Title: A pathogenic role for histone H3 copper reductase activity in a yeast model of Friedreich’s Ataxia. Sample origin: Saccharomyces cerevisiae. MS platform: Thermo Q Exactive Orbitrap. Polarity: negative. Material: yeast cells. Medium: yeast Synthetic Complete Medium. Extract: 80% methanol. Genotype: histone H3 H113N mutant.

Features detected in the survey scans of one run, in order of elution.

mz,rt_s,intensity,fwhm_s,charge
655.4610,95,6.9e5,11,-
362.2677,95,6.8e5,13,-
295.1373,95,6.5e5,13,-
279.2329,95,6.0e5,14,-
385.1787,95,6.0e5,13,-
265.1804,95,5.1e5,11,-
447.1341,95,5.0e5,13,-
371.2910,95,4.9e5,19,-
758.4982,95,4.6e5,20,-
833.5200,95,4.3e5,14,-
337.1842,95,4.3e5,14,-
732.4824,95,3.8e5,22,-
281.2002,95,3.7e5,16,-
431.3382,95,3.5e5,16,-
70.3122,95,3.4e5,11,-
353.2152,95,3.1e5,16,-
239.0593,98,1.5e6,16,-
274.1478,98,1.5e6,11,-
255.1989,98,8.9e5,16,-
374.0528,98,8.8e5,19,-
283.2162,98,8.2e5,22,-
374.3420,98,8.1e5,19,-
302.1791,98,7.0e5,11,-
552.2157,98,5.2e5,16,-
457.1865,98,5.2e5,16,-
374.2982,98,4.9e5,22,-
332.1742,98,3.8e5,22,-
71.0119,98,2.1e5,17,-
522.2832,100,1.3e6,14,1
255.0881,100,9.3e5,11,-
457.3323,100,9.2e5,14,1
318.1823,100,8.0e5,14,-
435.2511,100,4.4e5,14,-
667.5332,100,2.9e5,11,-
365.2459,103,1.4e6,22,-
249.0775,103,1.2e6,11,-
393.2778,103,1.1e6,22,-
452.2791,103,1.1e6,14,1
214.1443,103,1.0e6,8,-
597.3044,103,1.0e6,17,1
329.1904,103,8.5e5,11,-
593.3025,103,8.2e5,14,-
139.0059,103,6.8e5,25,-
170.9959,103,6.2e5,28,-
497.1670,103,5.8e5,11,-
405.2042,103,5.7e5,11,-
409.2357,103,5.6e5,14,-
255.2668,103,5.5e5,25,-
410.2214,103,5.3e5,25,-
367.2433,103,5.3e5,19,-
395.2746,103,3.5e5,22,-
199.1334,103,3.1e5,11,-
407.2204,106,1.3e6,17,-
535.3151,106,6.3e5,14,1
234.0641,106,5.8e5,11,-
589.1760,106,5.4e5,14,-
247.0716,106,4.8e5,11,-
381.2030,106,2.6e5,14,-
301.1572,109,8.8e5,9,-
173.1174,109,7.9e5,12,-
543.2572,109,7.6e5,11,-
289.1101,109,4.7e5,9,-
185.1175,109,4.3e5,12,-
238.1082,109,3.5e5,18,-
382.1287,112,1.6e6,9,-
129.0909,112,1.1e6,9,-
340.2238,112,5.7e5,12,-
344.2187,112,3.1e5,9,-
129.0545,115,1.4e6,9,-
300.1926,115,1.3e6,9,-
275.0941,115,1.2e6,9,-
332.1978,115,6.0e5,9,-
186.1127,115,5.8e5,16,-
175.0034,115,5.0e5,15,-
261.1257,115,4.2e5,12,-
143.0702,115,3.8e5,19,-
250.0211,115,3.7e5,50,-
154.0862,115,3.2e5,12,-
185.0811,115,2.7e5,12,-
173.0810,115,1.7e5,19,-
227.0920,115,1.7e5,12,-
238.1271,115,1.7e5,12,-
201.0760,115,1.6e5,12,-
316.2855,115,1.2e5,28,-
79.9556,115,7.9e4,12,-
340.1180,118,1.6e6,13,-
259.1296,118,4.3e5,10,-
113.0208,118,2.9e5,22,-
192.0656,118,2.9e5,38,-
485.1419,118,2.7e5,16,-
191.0188,118,2.5e5,16,-
437.2391,118,2.4e5,16,-
385.2087,118,1.9e5,10,-
144.1017,118,1.8e5,19,-
209.0072,118,1.4e5,19,-
582.2640,118,9.1e4,16,-
243.0870,118,8.6e4,22,-
205.0710,121,1.3e6,53,-
201.1237,121,8.3e5,19,-
112.9779,121,5.6e5,22,-
